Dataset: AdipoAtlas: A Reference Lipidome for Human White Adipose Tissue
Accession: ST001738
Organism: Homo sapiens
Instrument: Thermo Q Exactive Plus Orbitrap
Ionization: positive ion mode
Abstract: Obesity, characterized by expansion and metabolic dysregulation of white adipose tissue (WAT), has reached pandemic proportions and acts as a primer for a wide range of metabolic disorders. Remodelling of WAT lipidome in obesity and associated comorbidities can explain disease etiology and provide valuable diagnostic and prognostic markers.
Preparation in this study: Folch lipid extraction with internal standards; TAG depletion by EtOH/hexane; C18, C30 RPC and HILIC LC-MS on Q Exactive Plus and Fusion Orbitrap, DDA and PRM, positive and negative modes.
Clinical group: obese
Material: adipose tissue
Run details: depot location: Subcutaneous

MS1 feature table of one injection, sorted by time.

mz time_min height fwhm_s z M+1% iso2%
180.979 7.09 2.0e6 2 - - -
158.013 7.09 1.9e6 2 - - -
165.051 7.09 1.8e6 2 1 12 4
159.970 7.09 1.6e6 3 - - -
540.331 7.09 1.6e6 2 2 44 -
268.999 7.09 1.5e6 2 - - -
199.039 7.09 1.3e6 5 - - -
262.982 7.09 1.2e6 2 - - -
518.318 7.09 1.1e6 2 2 52 -
280.954 7.09 6.9e5 2 - - -
184.145 7.09 5.6e5 2 - - -
198.989 7.09 5.0e5 2 - - -
177.981 7.09 4.5e5 2 - - -
170.129 7.09 4.4e5 2 - - -
186.996 7.15 2.5e6 3 - - -
262.982 7.15 1.5e6 3 - - -
280.954 7.15 7.6e5 5 - - -
297.155 7.15 3.5e6 5 1 13 -
151.098 7.15 2.9e6 6 - - -
165.051 7.15 1.9e6 5 - - -
165.114 7.15 1.8e6 29 - - -
341.118 7.15 1.5e6 5 - - -
518.318 7.15 1.4e6 5 2 54 -
165.077 7.15 1.3e6 2 - - -
342.212 7.15 1.0e6 6 - - -
167.129 7.15 9.0e5 12 - - -
335.110 7.15 6.5e5 5 - - -
204.125 7.15 6.2e5 12 1 12 -
760.586 7.15 5.2e5 3 - - -
161.082 7.18 1.5e6 9 - - -
179.093 7.18 1.4e6 9 - - -
167.093 7.18 9.1e5 13 - - -
175.098 7.18 8.1e5 3 - - -
202.109 7.18 6.9e5 4 - - -
164.921 7.20 6.3e5 12 - - -
223.064 7.21 5.4e5 5 1 7 13
151.098 7.24 2.4e6 3 - - -
284.973 7.24 6.7e5 12 - - -
344.985 7.24 5.6e5 8 - - -
186.996 7.25 2.0e6 3 - - -
268.999 7.25 1.6e6 2 - - -
222.005 7.25 1.2e6 3 - - -
158.027 7.30 3.5e6 5 - - -
152.082 7.30 7.8e5 10 - - -
202.109 7.30 6.2e5 2 - - -
151.098 7.31 2.1e6 4 - - -
815.700 7.31 1.5e6 3 1 61 -
268.999 7.31 1.3e6 2 - - -
158.013 7.32 2.0e6 2 - - -
165.051 7.32 1.7e6 8 - - -
540.833 7.32 9.0e5 5 - - -
158.154 7.32 6.6e5 8 - - -
284.973 7.34 6.1e5 6 - - -
202.975 7.34 5.0e5 5 - - -
164.921 7.34 4.6e5 5 - - -
151.098 7.35 2.6e6 4 - - -
186.996 7.35 2.2e6 2 1 6 -
180.979 7.35 1.9e6 4 - - -
165.051 7.35 1.9e6 5 1 7 15
540.331 7.35 1.6e6 2 1 16 5
268.999 7.35 1.6e6 4 1 7 -
562.344 7.35 1.4e6 5 2 47 -
222.005 7.35 1.4e6 2 1 8 -
262.982 7.35 1.2e6 4 1 6 -
199.999 7.35 1.0e6 8 - - -
789.685 7.35 9.6e5 2 1 57 12
184.145 7.35 6.6e5 2 1 11 -
280.954 7.35 5.7e5 5 - - -
170.129 7.35 4.9e5 5 - - -
202.109 7.35 4.8e5 3 - - -
222.055 7.35 4.7e5 4 - - -
175.098 7.37 9.3e5 10 - - -
167.093 7.38 9.0e5 11 - - -
189.114 7.38 4.4e5 5 - - -
761.653 7.39 5.3e5 4 1 46 -
200.997 7.40 3.3e6 7 - - -
158.013 7.40 1.6e6 3 - - -
158.973 7.40 7.5e5 3 - - -
204.134 7.40 6.0e5 5 - - -
175.985 7.40 1.0e6 3 - - -
151.098 7.43 2.1e6 4 - - -
165.077 7.43 1.5e6 3 - - -
835.667 7.43 1.3e6 4 1 55 -
179.093 7.43 1.2e6 6 - - -
833.651 7.43 9.8e5 4 1 58 -
167.093 7.43 8.1e5 5 - - -
202.109 7.43 6.9e5 5 - - -
156.077 7.43 5.0e5 6 - - -
223.064 7.44 5.5e5 4 - - -
214.084 7.44 4.8e5 10 - - -
151.098 7.47 2.8e6 2 - - -
833.650 7.47 2.5e6 2 1 53 -
733.622 7.47 1.5e6 2 1 48 -
562.344 7.47 1.4e6 2 2 56 -
425.311 7.47 1.0e6 2 2 66 -
222.005 7.47 8.0e5 3 - - -
180.978 7.47 8.0e5 2 - - -
851.641 7.47 6.0e5 2 - - -
540.832 7.47 4.8e5 2 - - -
176.093 7.48 7.3e5 5 - - -
204.125 7.48 6.6e5 4 - - -
179.129 7.48 6.2e5 4 - - -
180.124 7.48 5.6e5 5 1 10 -
184.073 7.48 5.4e5 2 - - -
206.140 7.48 5.0e5 2 - - -
821.650 7.48 5.0e5 2 1 43 -
217.120 7.48 4.6e5 4 - - -
161.082 7.49 1.7e6 2 - - -
175.098 7.49 8.1e5 3 - - -
177.077 7.49 4.8e5 2 - - -
188.093 7.49 4.8e5 3 - - -
200.997 7.52 2.4e6 4 - - -
151.098 7.52 2.0e6 5 - - -
833.650 7.52 1.7e6 3 1 59 -
426.319 7.52 1.6e6 4 2 54 -
186.995 7.52 1.5e6 4 - - -
562.344 7.52 1.3e6 4 2 52 -
165.051 7.52 1.2e6 6 - - -
540.330 7.52 1.1e6 4 - - -
851.641 7.52 5.3e5 4 1 76 -
194.140 7.52 5.2e5 6 - - -
809.653 7.53 2.2e6 4 1 46 -
827.700 7.53 1.5e6 3 1 58 15
807.635 7.53 1.4e6 6 1 56 -
184.073 7.53 1.3e6 3 - - -
817.707 7.53 9.2e5 6 - - -
727.572 7.53 7.6e5 5 1 40 -
821.650 7.53 7.6e5 3 1 41 -
797.653 7.53 6.9e5 4 1 71 -
412.304 7.53 6.2e5 6 2 41 -
157.975 7.54 2.7e6 4 - - -
268.998 7.54 9.4e5 5 - - -
165.077 7.56 1.3e6 4 - - -
152.082 7.56 9.2e5 4 - - -
200.997 7.59 2.5e6 3 - - -
184.073 7.59 1.4e6 2 - - -
783.638 7.59 1.3e6 6 1 45 -
165.114 7.59 9.5e5 6 - - -
803.691 7.59 7.1e5 5 - - -
771.638 7.59 6.9e5 3 1 61 -
540.832 7.59 6.9e5 6 2 39 -
151.098 7.59 1.4e6 3 - - -
165.077 7.62 1.8e6 5 - - -
151.098 7.63 1.9e6 3 - - -
167.093 7.63 7.4e5 8 - - -
155.129 7.63 4.8e5 7 - - -
161.082 7.64 1.4e6 3 - - -
165.114 7.64 1.3e6 14 - - -
223.064 7.64 6.4e5 9 - - -
781.620 7.66 1.7e6 4 1 52 -
800.672 7.66 9.1e5 2 - - -
835.666 7.66 8.0e5 2 1 50 -
186.995 7.66 7.7e5 4 - - -
779.603 7.66 6.9e5 2 1 55 -
823.666 7.66 5.1e5 4 1 58 -
399.296 7.66 4.5e5 4 2 46 -
745.622 7.66 2.3e6 5 1 47 14
809.651 7.66 2.2e6 2 1 46 -
184.073 7.66 2.0e6 2 - - -
677.559 7.66 1.1e6 2 1 38 -
737.641 7.66 1.1e6 2 - - -
743.606 7.66 7.3e5 2 1 50 -
388.801 7.66 7.2e5 4 2 38 -
837.682 7.66 6.6e5 4 1 62 -
413.311 7.66 5.6e5 4 2 54 -
727.575 7.66 5.4e5 6 1 53 -
831.695 7.66 5.4e5 2 1 41 -
159.970 7.68 1.3e6 5 - - -
200.997 7.69 2.7e6 8 - - -
540.330 7.69 1.2e6 6 2 54 -
562.845 7.69 1.1e6 7 - - -
751.572 7.69 9.3e5 5 1 48 -
186.995 7.69 6.8e5 2 - - -
167.093 7.69 6.2e5 2 - - -
384.272 7.69 4.4e5 5 2 44 -
153.114 7.70 2.2e6 13 - - -
212.074 7.71 3.1e6 3 - - -
562.344 7.72 1.9e6 7 - - -
385.280 7.72 6.7e5 6 - - -
753.588 7.72 2.2e6 5 1 50 -
222.005 7.72 6.8e5 3 - - -
159.970 7.74 1.0e6 8 - - -
715.575 7.74 8.4e5 3 1 56 -
703.605 7.77 6.6e5 4 - - -
371.264 7.78 2.3e6 8 2 43 -
392.279 7.78 8.0e5 4 - - -
363.162 7.78 7.7e5 6 1 14 -
400.764 7.78 6.0e5 5 2 56 -
742.534 7.78 5.5e5 4 1 21 -
165.077 7.79 1.2e6 3 - - -
178.109 7.79 8.9e5 9 - - -
156.077 7.79 6.3e5 3 - - -
391.778 7.80 1.8e6 5 1 10 -
722.548 7.80 1.4e6 4 2 81 -
383.789 7.80 6.3e5 8 - - -
341.181 7.80 6.2e5 6 - - -
721.540 7.80 5.5e5 6 2 73 -
175.891 7.80 5.4e5 6 - - -
164.128 7.80 4.8e5 3 - - -
181.028 7.81 3.5e6 4 - - -
